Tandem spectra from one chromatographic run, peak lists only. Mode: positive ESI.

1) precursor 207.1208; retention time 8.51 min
{"moz": [148.088,149.068,150.063,162.058,165.110,166.100,207.119],
 "intensity": [9.3,8.6,11.2,8.6,37.1,5.4,100.0]}

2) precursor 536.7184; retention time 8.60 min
{"moz": [95.079,99.087,101.095,109.100,115.077,117.090,118.093,119.084,157.102,175.130,186.122,215.142,233.172,244.167,281.288,282.276,283.276,299.302,312.300,332.172,355.071,371.100,373.090,389.240,397.365,477.363,488.323,534.351],
 "intensity": [8.1,11.9,6.4,7.5,11.9,39.7,12.2,8.1,12.9,15.9,35.6,9.5,26.4,36.3,14.2,100.0,16.9,6.8,9.5,8.5,6.4,12.5,9.2,8.8,7.8,10.5,6.8,6.8]}

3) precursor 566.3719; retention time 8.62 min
{"moz": [84.043,115.075,133.087,186.125,227.198,228.214,273.167,282.276,283.286,285.010,299.306,309.300,310.314,323.255,327.330,341.175,366.259,379.158,399.322,429.019,429.244,441.062,485.092,505.272,546.429,549.454,563.907,566.374],
 "intensity": [10.0,6.6,7.1,9.1,10.6,5.4,7.7,10.3,5.7,6.0,9.1,8.0,18.6,7.1,5.4,5.4,7.4,9.7,8.3,5.1,7.1,6.3,6.9,10.0,4.9,7.7,5.1,100.0]}

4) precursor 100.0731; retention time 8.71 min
{"moz": [82.064,100.075],
 "intensity": [5.1,100.0]}

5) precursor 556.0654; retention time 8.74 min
{"moz": [92.913,107.047,108.082,117.091,118.090,124.092,146.099,147.116,175.132,186.130,195.793,203.131,215.150,221.226,233.181,244.165,245.161,273.185,291.208,303.225,360.245,371.096,371.246,389.275,499.415,545.371,553.407,554.409],
 "intensity": [11.6,9.0,31.3,40.0,7.7,8.4,9.7,8.4,36.5,15.8,10.0,8.4,8.1,7.7,12.3,39.7,12.3,9.7,10.0,10.6,11.0,8.7,24.5,8.4,8.4,8.4,100.0,75.8]}

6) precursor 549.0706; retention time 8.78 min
{"moz": [79.063,87.046,99.081,108.086,113.094,115.078,117.089,142.940,146.111,172.146,175.131,176.136,200.118,207.096,225.933,227.197,233.173,234.188,248.233,281.251,282.279,287.141,389.376,399.075,494.011,546.400,546.496,547.344],
 "intensity": [15.5,28.9,12.9,25.0,10.8,12.1,100.0,11.2,20.7,17.2,55.2,18.5,13.8,12.1,11.2,11.6,18.5,10.3,11.6,10.8,15.9,11.2,15.1,19.4,26.3,14.7,19.0,13.4]}

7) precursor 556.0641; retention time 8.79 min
{"moz": [81.031,87.040,99.077,115.073,117.090,118.097,124.084,146.111,175.133,176.134,186.124,187.120,187.163,204.157,215.146,233.172,234.174,244.164,255.164,283.196,284.297,285.300,291.214,517.487,536.341,553.318,553.408,554.414],
 "intensity": [13.6,5.1,4.5,8.0,52.2,5.6,8.9,4.8,42.4,6.2,17.7,9.1,5.0,5.7,23.1,17.8,4.8,11.7,6.1,4.7,4.8,4.5,16.9,4.8,4.8,5.3,100.0,37.4]}

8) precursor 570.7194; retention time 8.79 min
{"moz": [124.085,162.909,175.128,184.122,186.119,215.124,231.051,245.053,284.292,285.038,295.243,311.318,373.219,386.756,428.986,505.349,533.551,553.400,561.660,566.084,567.417,568.363,568.572,570.721],
 "intensity": [8.9,8.2,11.1,7.1,9.7,10.0,10.8,8.2,10.0,6.7,8.9,9.7,8.2,9.3,9.3,9.3,11.5,11.9,13.0,8.9,7.8,9.3,24.9,100.0]}

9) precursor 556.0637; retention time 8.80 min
{"moz": [81.031,99.040,99.080,101.092,117.090,118.096,124.088,137.112,146.106,155.100,175.129,186.123,195.159,215.146,233.176,244.166,245.164,262.184,273.189,273.695,302.198,311.298,409.383,553.251,553.353,553.410,554.375,554.413],
 "intensity": [38.7,19.9,25.0,15.4,100.0,20.2,21.2,25.0,20.9,13.0,27.4,36.0,12.3,46.2,19.5,25.7,14.0,12.7,11.6,23.3,11.6,16.1,12.3,16.8,23.3,69.5,42.8,52.4]}

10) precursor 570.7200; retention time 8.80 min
{"moz": [81.031,117.092,162.074,168.037,175.137,184.886,191.181,199.124,204.076,208.129,235.183,243.943,247.832,273.695,273.909,279.229,284.274,284.309,291.222,294.188,331.266,332.217,341.257,479.142,536.489,567.494,568.547,570.717],
 "intensity": [11.0,45.7,9.5,10.5,12.1,16.6,15.6,12.6,18.1,15.6,10.0,14.1,16.6,15.1,12.6,11.6,10.5,11.0,23.1,10.0,9.5,15.1,11.6,9.5,12.1,9.5,26.6,100.0]}

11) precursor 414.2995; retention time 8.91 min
{"moz": [90.063,95.087,119.085,135.078,135.121,147.083,149.128,151.074,154.124,157.095,159.113,161.130,175.147,177.088,183.119,193.075,215.177,251.172,252.163,266.172,280.184,292.189,311.265,339.259,340.273,367.184,373.127,379.681],
 "intensity": [35.2,32.4,100.0,42.3,57.7,32.4,35.2,38.0,26.8,35.2,31.0,29.6,35.2,26.8,29.6,36.6,32.4,28.2,29.6,29.6,32.4,28.2,29.6,52.1,36.6,28.2,29.6,38.0]}

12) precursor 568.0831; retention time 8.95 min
{"moz": [96.859,108.081,115.073,116.077,117.089,118.095,146.110,151.113,157.117,161.097,175.091,175.131,176.137,197.028,204.150,233.172,234.177,279.228,281.295,282.278,299.305,300.304,309.220,310.314,311.364,483.356,565.561,566.576],
 "intensity": [12.5,10.8,12.8,9.4,39.6,9.4,11.1,13.9,9.7,9.0,9.4,100.0,25.7,11.8,31.6,25.3,28.8,9.4,18.4,35.4,25.3,10.1,12.5,42.0,11.8,9.7,66.3,11.5]}

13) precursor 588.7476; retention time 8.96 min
{"moz": [85.028,117.090,117.143,141.835,153.064,160.096,164.006,211.042,233.175,247.942,248.175,253.136,255.155,267.171,277.215,313.138,337.285,343.160,364.250,368.754,371.232,457.525,465.224,475.172,544.920,557.975,558.021,586.044],
 "intensity": [18.5,100.0,17.2,20.5,23.8,23.8,21.2,17.2,35.8,19.9,38.4,21.2,38.4,17.9,20.5,24.5,23.8,29.8,21.2,21.2,19.2,21.9,17.2,18.5,23.8,27.1,57.6,76.8]}

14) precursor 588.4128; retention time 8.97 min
{"moz": [81.033,99.079,159.108,186.123,207.955,215.145,247.994,285.947,325.220,349.959,363.914,400.776,411.978,447.294,475.179,531.354,550.520,558.003,559.042,583.878,585.563,586.045,586.357,586.483,588.419],
 "intensity": [49.6,23.6,27.6,49.6,20.3,22.8,26.8,23.6,28.5,22.8,22.8,22.8,22.8,23.6,26.8,23.6,21.1,35.8,31.7,20.3,25.2,100.0,22.8,21.9,38.2]}

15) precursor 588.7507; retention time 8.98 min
{"moz": [81.029,87.042,117.099,164.067,171.117,186.123,215.145,228.972,234.178,248.162,264.937,288.932,302.175,313.198,351.022,380.785,389.253,438.281,455.939,466.800,558.024,563.757,582.737,585.130,585.574,586.048,586.536,587.044],
 "intensity": [54.4,30.1,45.6,27.2,25.2,63.1,68.0,28.2,34.0,34.0,36.9,27.2,27.2,25.2,25.2,43.7,68.0,27.2,30.1,28.2,100.0,30.1,27.2,49.5,60.2,76.7,40.8,40.8]}

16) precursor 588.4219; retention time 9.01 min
{"moz": [117.078,117.092,168.111,175.114,175.128,204.156,209.132,228.906,233.177,243.940,244.170,264.319,267.176,287.854,289.937,300.142,331.954,349.960,411.112,554.359,558.011,558.200,565.393,574.050,581.419,586.050,586.401,586.486],
 "intensity": [22.9,38.1,21.4,28.2,37.4,30.5,34.3,21.4,32.8,20.6,20.6,27.5,45.8,39.7,21.4,23.7,42.0,21.4,22.1,22.9,87.0,22.1,24.4,22.9,33.6,100.0,20.6,34.3]}

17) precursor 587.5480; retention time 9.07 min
{"moz": [117.094,168.052,174.103,175.129,176.138,227.926,233.175,234.169,241.962,248.175,263.207,287.945,291.213,310.015,311.294,317.259,348.032,362.309,412.328,413.977,438.311,542.546,558.013,558.056,584.554,585.425,585.475,587.554],
 "intensity": [19.3,6.7,7.6,9.0,9.3,7.9,9.5,7.6,7.9,7.9,8.1,8.6,11.2,8.6,6.7,6.4,7.9,7.6,10.0,6.4,13.1,7.1,40.5,8.1,8.6,16.0,6.4,100.0]}

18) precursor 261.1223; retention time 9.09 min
{"moz": [107.068,126.081,163.092,174.951,201.079,202.132,206.114,232.031,243.883],
 "intensity": [55.9,50.0,67.6,100.0,58.8,52.9,70.6,64.7,55.9]}

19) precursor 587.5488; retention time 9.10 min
{"moz": [81.030,101.095,108.087,117.089,146.109,157.132,163.007,175.136,194.123,204.160,208.959,233.178,250.267,288.954,312.293,329.960,349.254,351.209,360.222,360.285,541.992,557.997,584.455,584.592,585.393,585.477,586.047,587.554],
 "intensity": [5.6,6.5,4.0,24.8,8.1,4.1,3.3,5.5,4.0,4.5,3.4,9.9,3.6,3.9,4.1,7.3,4.1,3.6,3.4,3.9,3.7,12.0,6.6,4.0,9.4,3.6,20.7,100.0]}

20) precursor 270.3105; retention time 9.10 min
{"moz": [92.047,101.073,216.129,225.107,244.214,245.926,251.189,268.252,270.313],
 "intensity": [7.8,10.6,7.2,6.2,6.5,6.2,5.0,5.9,100.0]}

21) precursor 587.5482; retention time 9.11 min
{"moz": [87.041,88.046,117.091,146.111,175.130,193.155,204.156,233.027,244.164,248.147,251.237,269.936,290.011,310.336,311.293,329.976,333.922,343.155,351.959,365.208,392.190,393.969,505.017,557.996,576.142,584.382,584.537,587.554],
 "intensity": [3.1,3.3,16.2,5.5,11.2,2.7,3.5,2.5,4.4,2.8,3.0,4.5,2.9,2.5,3.0,3.6,2.6,2.9,2.7,2.6,3.9,3.1,2.7,5.3,3.6,4.0,2.5,100.0]}

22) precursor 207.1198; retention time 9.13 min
{"moz": [83.060,84.034,124.082,125.091,137.057,148.080,149.068,150.062,163.110,165.087,165.110,166.094,168.047,191.084,207.123],
 "intensity": [14.7,5.5,8.8,4.7,3.9,11.9,6.3,5.9,7.8,8.8,41.9,18.6,7.6,3.9,100.0]}

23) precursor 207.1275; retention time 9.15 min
{"moz": [83.058,84.043,124.085,126.086,137.076,148.087,149.059,150.060,165.114,166.097,191.088],
 "intensity": [24.3,13.7,17.8,7.9,6.0,30.9,7.1,8.7,100.0,35.0,4.6]}

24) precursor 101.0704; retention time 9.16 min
{"moz": [82.062,101.070],
 "intensity": [3.9,100.0]}

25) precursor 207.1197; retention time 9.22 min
{"moz": [83.060,84.043,98.061,124.084,148.069,148.086,149.072,150.065,162.100,164.080,165.114,166.095,166.123,176.121,207.123],
 "intensity": [21.7,10.2,4.6,26.9,6.4,26.1,4.9,20.2,4.1,5.4,73.7,37.8,7.4,6.9,100.0]}

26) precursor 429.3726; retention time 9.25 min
{"moz": [85.027,85.100,90.976,129.067,131.079,133.098,149.096,165.054,165.088,166.098,167.067,168.041,173.128,177.092,189.095,189.124,206.123,219.149,229.152,234.085,242.157,281.103,289.208,317.243,319.229,411.215,427.304,429.376],
 "intensity": [12.8,9.2,8.9,7.9,10.5,8.9,12.8,10.9,54.9,9.5,24.3,8.2,8.2,27.0,9.2,16.8,9.9,9.2,8.2,7.9,7.6,9.5,9.9,9.2,7.6,7.2,55.3,100.0]}

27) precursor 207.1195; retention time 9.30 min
{"moz": [96.006,105.043,124.089,125.070,129.069,148.089,162.107,165.112,166.097,189.074,189.112,207.123],
 "intensity": [8.0,8.0,4.9,7.4,8.3,30.7,8.3,68.4,63.2,6.1,14.7,100.0]}

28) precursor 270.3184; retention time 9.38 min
{"moz": [99.117,109.003,113.074,148.085,149.080,156.005,178.074,187.093,187.146,230.141,231.122,235.206,240.126],
 "intensity": [30.2,42.9,41.3,52.4,38.1,41.3,39.7,27.0,25.4,100.0,52.4,49.2,33.3]}

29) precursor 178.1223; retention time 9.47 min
{"moz": [119.054,138.068,149.109,161.107,178.124],
 "intensity": [24.9,10.3,7.3,5.3,100.0]}

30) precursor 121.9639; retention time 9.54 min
{"moz": [97.073],
 "intensity": [100.0]}

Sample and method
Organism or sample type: Homo sapiens
Acquired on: maXis
Study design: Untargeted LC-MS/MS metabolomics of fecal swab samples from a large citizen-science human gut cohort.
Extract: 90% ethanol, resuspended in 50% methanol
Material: feces
Clinical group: unhealthy (not otherwise specified)
Dataset: AmericanGut3K dataset
